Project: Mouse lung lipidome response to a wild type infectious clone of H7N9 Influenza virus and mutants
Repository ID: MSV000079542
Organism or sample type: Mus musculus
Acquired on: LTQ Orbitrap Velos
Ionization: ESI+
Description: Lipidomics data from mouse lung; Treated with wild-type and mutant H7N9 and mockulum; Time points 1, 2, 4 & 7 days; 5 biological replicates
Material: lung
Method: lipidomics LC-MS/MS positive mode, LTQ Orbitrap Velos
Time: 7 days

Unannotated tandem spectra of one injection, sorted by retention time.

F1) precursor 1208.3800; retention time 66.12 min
Abundant (above 40% of base peak): 687.2478, 1131.0836, 1147.1608, 1148.2573, 1173.0730, 1176.6569, 1190.2758, 1191.2710. Less abundant (10-40%): 531.5363, 598.3197, 606.5919, 624.6848, 625.5229, 626.4061, 633.4574, 653.6127, 752.5413, 817.4512, 842.1023, 934.1860, 934.9834, 936.7533, 956.8329, 957.9199, 967.0354, 1020.6031, 1034.2538, 1080.9838.

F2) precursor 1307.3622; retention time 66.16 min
Abundant (above 40% of base peak): 356.0389, 445.1503, 1249.2933, 1260.2894, 1291.3053. Less abundant (10-40%): 281.0490, 283.0566, 284.0198, 340.9447, 342.9645, 357.1103, 371.0878, 428.8163, 429.8924, 446.0779, 520.5157, 653.0559, 664.3577, 683.5807, 720.7893, 837.7494, 1024.8877, 1050.6984, 1146.0890, 1148.8783, 1155.8870, 1248.6243, 1279.7637.

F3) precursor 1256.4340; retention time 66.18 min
Abundant (above 40% of base peak): 1197.7334, 1239.1052, 1240.8960. Less abundant (10-40%): 395.0909, 566.0836, 594.5859, 642.7114, 650.4937, 773.2172, 810.8373, 842.9409, 845.9098, 869.0865, 882.7406, 888.6106, 914.0599, 927.6940, 973.4220, 985.9000, 1035.1497, 1115.1879, 1176.3690, 1181.9617, 1185.2690, 1196.0375, 1213.5027, 1215.4204, 1240.1167.

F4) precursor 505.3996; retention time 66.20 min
Abundant (above 40% of base peak): 281.0228, 283.0388, 460.3120, 487.3772. Less abundant (10-40%): 221.0634, 281.9680, 417.0620, 445.3313, 447.2610, 459.3639, 488.4618, 496.9388. Low abundance (below 10%): 123.0612, 265.2020, 284.0024, 319.3513, 341.1464, 343.0227, 373.0521, 375.3415, 415.3034, 418.2278, 431.2571, 442.3387, 463.4084, 469.5168, 489.1649.

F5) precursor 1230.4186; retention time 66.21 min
Abundant (above 40% of base peak): 824.0076, 1171.9048, 1213.1270, 1214.1450. Less abundant (10-40%): 450.4055, 512.2091, 551.3032, 563.6384, 565.1333, 604.3827, 625.1512, 806.7302, 809.8192, 816.1395, 835.8202, 875.1205, 959.5745, 1010.2140, 1048.7415, 1101.8751, 1128.3560, 1146.9962, 1159.1705, 1177.0870, 1187.9934, 1190.0573, 1195.3734, 1199.9960.

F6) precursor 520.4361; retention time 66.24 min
Abundant (above 40% of base peak): 475.3046. Less abundant (10-40%): 502.4521, 503.3296. Low abundance (below 10%): 457.2866, 501.6608.

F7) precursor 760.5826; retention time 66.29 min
Abundant (above 40% of base peak): 184.0145. Less abundant (10-40%): 619.6246, 742.7488. Low abundance (below 10%): 281.0105, 282.9758, 392.3107, 431.0847, 504.1891, 505.1299.

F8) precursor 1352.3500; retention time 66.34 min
Abundant (above 40% of base peak): 341.0324, 354.9829, 371.0974, 429.1115, 445.1483, 503.1346. Less abundant (10-40%): 281.0627, 324.9301, 326.9532, 519.1945, 1334.2026. Low abundance (below 10%): 338.9688, 354.2937, 430.3757, 445.9137, 581.1879, 593.1542, 814.3015, 862.8065, 863.4093, 1145.0024, 1153.5264, 1219.5793, 1290.3828.

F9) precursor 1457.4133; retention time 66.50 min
Abundant (above 40% of base peak): 641.6674, 841.4502, 1069.4000, 1201.0571, 1304.7782, 1307.2574, 1421.4567, 1425.6733. Less abundant (10-40%): 578.3796, 1406.8473, 1411.3240.

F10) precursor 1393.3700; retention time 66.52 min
Abundant (above 40% of base peak): 772.6386, 993.9415, 1375.5856. Less abundant (10-40%): 1144.9893, 1157.2715, 1176.2045, 1277.0641.

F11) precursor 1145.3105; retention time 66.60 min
Abundant (above 40% of base peak): 237.0789. Less abundant (10-40%): 238.0794, 239.0754. Low abundance (below 10%): 223.0632, 311.0977.

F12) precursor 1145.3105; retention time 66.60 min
Abundant (above 40% of base peak): 237.0262. Less abundant (10-40%): 238.0648, 239.0608, 281.0064, 311.1280, 312.2032, 340.9383, 355.1114, 356.0103, 357.1400, 371.1126, 373.1725, 385.2439, 429.0880, 430.1378, 459.1575, 535.1786. Low abundance (below 10%): 266.9860, 342.1052, 343.0696, 445.0650, 447.2188, 503.1751, 533.2190, 534.2234, 609.2499, 831.2003, 1113.3795.

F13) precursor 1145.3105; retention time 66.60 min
Abundant (above 40% of base peak): 237.0792. Less abundant (10-40%): 223.0635, 238.0801.

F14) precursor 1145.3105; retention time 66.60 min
Abundant (above 40% of base peak): 237.0005. Less abundant (10-40%): 238.0020, 281.0286, 311.1405, 340.9564, 355.1313, 371.1457, 385.1567, 429.1721, 430.1212, 445.1163, 459.2130, 534.1830, 607.2764, 608.1569, 681.3227. Low abundance (below 10%): 267.0063, 312.2292, 325.0786, 356.0359, 460.1279, 503.1395, 533.1385, 682.2794, 756.2562, 830.2467, 1112.2656, 1113.3057.

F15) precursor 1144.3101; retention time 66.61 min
Abundant (above 40% of base peak): 237.0103. Less abundant (10-40%): 281.0129, 311.0488, 341.0486, 355.0457, 371.1411, 385.0703, 429.0640, 445.0525, 459.2139, 503.1814, 607.1773, 681.1128, 755.1484, 829.2238. Low abundance (below 10%): 266.9167, 519.2401, 533.1722, 1112.1365.

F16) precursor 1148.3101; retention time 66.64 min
Abundant (above 40% of base peak): 237.0790. Less abundant (10-40%): 238.0796, 239.0757. Low abundance (below 10%): 223.0634, 240.0771.

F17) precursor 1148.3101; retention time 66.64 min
Abundant (above 40% of base peak): 237.0092, 238.0768, 239.0855, 311.2007. Less abundant (10-40%): 281.0406, 283.2254, 312.1587, 313.1294, 341.0327, 355.0536, 356.1974, 357.0701, 373.1109, 386.2082, 387.2007, 430.1353, 431.1476, 432.1979, 445.1863, 447.0970, 535.1428, 609.3174, 683.1971, 833.3116, 1115.2126, 1116.2770. Low abundance (below 10%): 446.2407, 503.4365.

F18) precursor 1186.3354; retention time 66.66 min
Abundant (above 40% of base peak): 581.1622, 610.0135, 776.5393, 796.5895, 838.8827, 923.6766, 1022.4189, 1043.8469, 1109.2434, 1125.2249, 1126.8983, 1127.7234, 1129.4237, 1169.4055, 1170.5675. Less abundant (10-40%): 416.0815, 426.3637, 582.8659, 669.4277, 825.1052, 837.8256, 992.6591, 1007.9663, 1017.8693, 1081.2906, 1122.8835, 1144.4633, 1156.4850.

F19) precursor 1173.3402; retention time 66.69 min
Abundant (above 40% of base peak): 831.8910, 838.1827, 838.8113, 1155.3800, 1156.1084. Less abundant (10-40%): 301.3566, 361.3224, 504.0207, 547.4338, 595.6108, 626.6020, 638.1176, 659.9576, 680.5729, 754.6171, 783.7653, 845.9114, 870.0342, 874.7959, 921.4490, 942.9712, 957.7368, 1011.9796, 1037.1035, 1050.1718, 1096.4625, 1110.2305, 1114.1069.

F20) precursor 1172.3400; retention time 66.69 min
Abundant (above 40% of base peak): 355.0677, 837.7424, 838.9370, 839.8488, 1154.5269, 1156.0184. Less abundant (10-40%): 503.1373, 577.2710, 578.6415, 778.8094, 829.6779, 833.5461, 890.4778, 920.5425, 978.6349, 986.6689, 1010.2351, 1065.1572, 1073.0969, 1084.1654, 1096.1624, 1109.0907, 1112.4376, 1114.2328, 1122.0619, 1126.2998, 1153.6147, 1155.2629.

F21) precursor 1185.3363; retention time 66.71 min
Abundant (above 40% of base peak): 837.6116, 1125.1906, 1167.2520. Less abundant (10-40%): 495.6862, 552.5073, 626.7690, 644.8400, 651.1853, 757.8710, 763.7079, 809.8579, 814.9128, 838.7935, 845.1550, 908.4213, 910.3431, 928.5576, 996.6720, 1011.1770, 1052.2491, 1104.1064, 1125.8917, 1127.2399, 1135.0583, 1136.9840, 1149.7018, 1153.1418, 1168.2803.

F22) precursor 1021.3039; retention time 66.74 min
Abundant (above 40% of base peak): 838.8246, 839.9401, 945.7191, 963.4436, 1003.1227, 1003.9635. Less abundant (10-40%): 461.0528, 613.3736, 627.7667, 641.7865, 653.6444, 659.6440, 660.5995, 661.7469, 681.2355, 683.7672, 755.7275, 835.9087, 837.8140, 861.7339, 872.8965, 874.9048, 933.7971, 936.1367, 944.6050, 961.9686, 964.1630, 991.7407.

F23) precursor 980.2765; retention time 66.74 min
Abundant (above 40% of base peak): 149.0448, 221.0840, 225.0426, 281.0511, 299.0617, 341.0177, 355.0695, 359.0284, 415.0362. Less abundant (10-40%): 167.0552, 239.0945, 285.0094, 344.9758, 400.9842, 429.0883. Low abundance (below 10%): 147.0656, 207.0322, 266.9992, 295.1030, 326.9644, 418.9940, 475.0014.

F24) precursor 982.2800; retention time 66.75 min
Abundant (above 40% of base peak): 149.0448, 221.0840, 225.0426, 281.0511, 299.0617, 341.0173, 355.0692, 359.0286. Less abundant (10-40%): 167.0555, 222.0847, 226.0438, 239.0946, 282.0515, 283.0486, 285.0098, 300.0630, 301.0592, 342.0199, 343.0164, 344.9757, 356.0705, 357.0678, 360.0296, 361.0254, 415.0343, 416.0361, 417.0344, 430.0886.

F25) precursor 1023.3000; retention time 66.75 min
Abundant (above 40% of base peak): 947.6678, 1005.1252, 1006.1730. Less abundant (10-40%): 331.2204, 369.1236, 577.5408, 615.6321, 698.5233, 739.8706, 784.0909, 785.8848, 819.7581, 837.9973, 893.8204, 937.9891, 960.3824, 964.0063, 965.6582, 977.1621, 978.8767, 980.0485, 1006.9240. Low abundance (below 10%): 288.0028, 309.0750, 433.2346, 479.2929, 927.1416, 946.6388.

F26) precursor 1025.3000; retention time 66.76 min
Abundant (above 40% of base peak): 356.1880, 430.1677, 519.1675, 837.8030, 1007.0908. Less abundant (10-40%): 233.1803, 237.1128, 267.0270, 281.0969, 282.2023, 341.0743, 355.1385, 371.2048, 445.2478, 446.1624, 503.1555, 520.2889, 771.3351, 809.7406, 839.9149, 894.4615, 895.0693, 938.8759, 965.5538, 970.1467, 980.8938, 995.5367, 1008.0322.

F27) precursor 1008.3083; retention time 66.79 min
Abundant (above 40% of base peak): 280.9691, 355.0854, 429.1801, 503.1780, 963.3812, 991.0176. Less abundant (10-40%): 267.0846, 341.0763, 378.3832, 588.8167, 660.6394, 684.7384, 741.3712, 817.8208, 839.7867, 854.1810, 859.6439, 872.5977, 885.1595, 889.8153, 892.1307, 920.9877, 932.9076, 933.9922, 945.3114, 950.7098, 976.9985, 989.8766.

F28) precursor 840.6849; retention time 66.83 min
Abundant (above 40% of base peak): 780.6489. Less abundant (10-40%): 196.9947, 655.6252, 779.6648, 781.6615, 795.6470, 823.7177. Low abundance (below 10%): 545.5171.

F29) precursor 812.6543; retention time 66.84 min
Abundant (above 40% of base peak): 627.6119, 753.5999, 795.6545. Less abundant (10-40%): 183.9952, 197.0336, 671.7213, 777.6343, 794.7548. Low abundance (below 10%): 421.3926, 467.4713, 605.6715, 752.7731, 754.6907.

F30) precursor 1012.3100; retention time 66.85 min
Abundant (above 40% of base peak): 670.9059, 796.3976, 824.6862, 836.6292, 949.1061, 950.2957, 951.7043, 971.2908, 980.6843, 994.9629. Less abundant (10-40%): 249.0364, 251.0921, 341.0004, 475.3524, 489.1399, 504.0412, 506.1844, 549.0336, 633.5664, 712.5309, 728.5432, 756.2936, 828.9142, 842.5562, 865.5697, 937.9286, 982.0491, 994.2460.

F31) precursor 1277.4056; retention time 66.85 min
Abundant (above 40% of base peak): 1201.2919. Less abundant (10-40%): 355.1368, 923.8556, 1234.4274, 1261.3116. Low abundance (below 10%): 429.1791, 590.2742, 797.5415, 978.3761, 979.5135, 1202.8054, 1206.4385, 1214.6206, 1229.5074, 1235.4725, 1260.2058.

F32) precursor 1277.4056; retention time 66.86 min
Abundant (above 40% of base peak): 1200.3450. Less abundant (10-40%): 418.0079, 1218.3035, 1260.1594. Low abundance (below 10%): 501.2480, 529.3271, 541.2662, 558.9086, 774.1749, 801.3839, 837.7496, 887.7657, 902.0979, 904.1084, 933.9847, 977.1941, 978.2770, 990.8248, 1036.6313, 1052.4536, 1189.2200, 1224.5740, 1259.2539.

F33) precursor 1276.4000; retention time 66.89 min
Abundant (above 40% of base peak): 1199.3571. Less abundant (10-40%): 311.0956, 625.6218, 838.7799, 977.5333, 991.6902, 1020.2123, 1089.1255, 1094.1383, 1198.0745, 1203.2767, 1223.2169, 1241.2538, 1259.3201. Low abundance (below 10%): 327.2458, 355.2235, 503.2327, 837.6945, 839.7577, 895.9374, 994.2140, 997.2961, 1012.5070, 1019.1685, 1144.0713, 1146.2051, 1227.2325, 1233.2085.

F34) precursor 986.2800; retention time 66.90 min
Abundant (above 40% of base peak): 149.0449, 151.0418, 221.0838, 223.0806, 225.0428, 227.0386, 281.0512, 283.0483, 299.0613, 300.0621, 301.0586, 343.0161, 357.0677, 361.0258, 362.0248. Less abundant (10-40%): 222.0846, 239.0947, 282.0506, 302.0599, 342.0180, 344.0170, 355.0698, 356.0700, 358.0673, 359.0315, 359.0587, 360.0298, 363.0237.

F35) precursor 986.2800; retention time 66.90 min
Abundant (above 40% of base peak): 431.0853, 433.1061, 986.2833. Less abundant (10-40%): 281.0247, 282.0260, 282.9811, 284.0225, 285.0343, 342.9873, 344.0030, 345.0581, 355.1376, 356.0686, 357.0488, 358.0369, 359.0329, 429.0984, 430.0886, 432.0895, 434.0662, 504.1061, 505.1191, 506.1097, 507.1232, 508.1362, 509.0809, 969.1708. Low abundance (below 10%): 342.0809.

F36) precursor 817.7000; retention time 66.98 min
Abundant (above 40% of base peak): 184.0732. Less abundant (10-40%): 185.0769. Low abundance (below 10%): 186.0775.

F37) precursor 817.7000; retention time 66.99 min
Abundant (above 40% of base peak): 184.0293. Less abundant (10-40%): 184.9735, 799.7347. Low abundance (below 10%): 185.9689, 798.7755.

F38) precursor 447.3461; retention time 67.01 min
Abundant (above 40% of base peak): 141.0595, 289.0801. Less abundant (10-40%): 85.1046, 99.0153, 307.1352. Low abundance (below 10%): 148.9372, 431.0793.

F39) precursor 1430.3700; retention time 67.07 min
Abundant (above 40% of base peak): 341.0750, 579.0981, 862.9656, 1176.8965, 1412.4568. Less abundant (10-40%): 825.7003, 1190.1431.

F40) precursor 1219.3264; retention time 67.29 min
Abundant (above 40% of base peak): 311.1172, 313.0800, 341.0830, 355.1311, 356.1758, 357.2210, 371.1522, 372.0260, 429.2086, 533.3674, 609.2673, 683.3268, 757.4086, 1188.4624. Less abundant (10-40%): 281.0358, 312.1970, 327.0151, 373.2534, 385.1111, 387.2080, 431.2166, 504.1799, 519.4058, 607.3976, 608.3480, 756.3105, 829.4922, 1202.2031.

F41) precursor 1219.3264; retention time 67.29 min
Abundant (above 40% of base peak): 281.1181, 311.1575, 341.0805, 355.1531, 356.2028, 371.1763, 385.1790, 429.1311, 430.0829, 446.1525, 459.2275, 503.1370, 607.2659, 608.3812, 682.3612, 904.2968, 1187.3949. Less abundant (10-40%): 342.0933, 445.2546, 460.2220, 504.1583, 519.1436, 520.0721, 681.4335, 829.2693, 830.1985, 1159.9896, 1186.5667.

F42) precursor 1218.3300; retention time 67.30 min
Abundant (above 40% of base peak): 311.0446, 341.0533, 355.1048, 371.0973, 385.1677, 429.1718, 503.1729. Less abundant (10-40%): 266.9946, 281.0336, 325.0279, 327.0214, 415.1111, 445.1998, 459.1235, 533.1076, 607.2163, 681.2599, 755.2397, 829.3391, 903.3110, 1185.3187, 1186.3379, 1200.0021. Low abundance (below 10%): 359.0547, 519.1255, 577.1964, 1038.3739, 1055.3561.

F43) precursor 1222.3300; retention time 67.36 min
Abundant (above 40% of base peak): 312.1927, 357.1876, 387.1600, 461.2245, 608.9386, 1189.5442. Less abundant (10-40%): 267.1895, 311.1111, 313.1964, 355.0718, 356.1513, 371.9355, 430.4481, 431.1413, 432.1859, 446.2289, 447.1675, 459.2513, 585.6891, 738.6913, 757.4171, 832.1997, 905.1832, 906.4602, 1146.2175, 1190.3262, 1204.1365, 1205.3177.

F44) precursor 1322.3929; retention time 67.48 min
Abundant (above 40% of base peak): 237.0790. Less abundant (10-40%): 238.0793, 1297.0872. Low abundance (below 10%): 163.0593, 221.0843, 223.0641, 225.0431.

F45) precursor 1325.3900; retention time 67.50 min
Abundant (above 40% of base peak): 237.0791. Less abundant (10-40%): 238.0795, 239.0766, 1297.2560. Low abundance (below 10%): 149.0448, 163.0601, 223.0637, 224.0667, 311.0978, 1151.4844, 1298.0480.

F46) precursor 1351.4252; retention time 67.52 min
Abundant (above 40% of base peak): 1275.4004. Less abundant (10-40%): 631.6510, 886.4940, 1097.4789, 1107.9893, 1265.5305, 1316.2782, 1320.3348, 1334.3647, 1335.3246. Low abundance (below 10%): 337.2526, 607.2061, 756.2311, 904.3593, 1053.3011, 1080.2379, 1187.6790, 1215.2410, 1303.0751, 1307.9512, 1321.5846, 1322.7747.

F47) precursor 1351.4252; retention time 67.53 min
Abundant (above 40% of base peak): 1274.2184, 1333.7762. Less abundant (10-40%): 684.1664, 867.0897, 927.7262, 944.8116, 1023.1053, 1107.3221, 1107.9949, 1188.5741. Low abundance (below 10%): 430.1092, 499.4463, 678.1332, 699.6387, 1051.3193, 1290.0610.

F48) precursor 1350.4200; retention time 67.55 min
Abundant (above 40% of base peak): 1273.4786. Less abundant (10-40%): 355.1367, 1051.2922, 1272.8655, 1274.4285, 1313.9335, 1332.3041, 1333.2274. Low abundance (below 10%): 429.1928, 548.2375, 684.0674, 779.6827, 876.5668, 977.3558, 1000.4753, 1137.1312, 1246.2461, 1290.5420, 1301.9866.

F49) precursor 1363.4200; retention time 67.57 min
Abundant (above 40% of base peak): 600.3268, 749.5774, 812.9309, 1345.2592. Less abundant (10-40%): 1304.3530, 1325.3557, 1333.2510, 1345.9529.

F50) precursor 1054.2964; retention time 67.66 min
Abundant (above 40% of base peak): 149.0447, 221.0839, 225.0427, 281.0511, 285.0097, 299.0614, 355.0695, 356.0706, 359.0281. Less abundant (10-40%): 167.0551, 222.0841, 226.0431, 239.0946, 282.0510, 286.0081, 300.0626, 341.0176, 342.0181, 344.9759, 360.0299, 415.0356, 416.0375. Low abundance (below 10%): 209.0119, 240.0958, 266.9982, 400.9866, 429.0898, 430.0935.

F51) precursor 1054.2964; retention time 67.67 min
Abundant (above 40% of base peak): 149.0447, 221.0841, 225.0426, 281.0511, 299.0616, 355.0696, 359.0281. Less abundant (10-40%): 167.0551, 239.0948, 285.0096, 341.0179, 344.9761, 400.9842, 415.0365, 429.0886. Low abundance (below 10%): 147.0663, 266.9987, 295.1028, 418.9925, 475.0039.
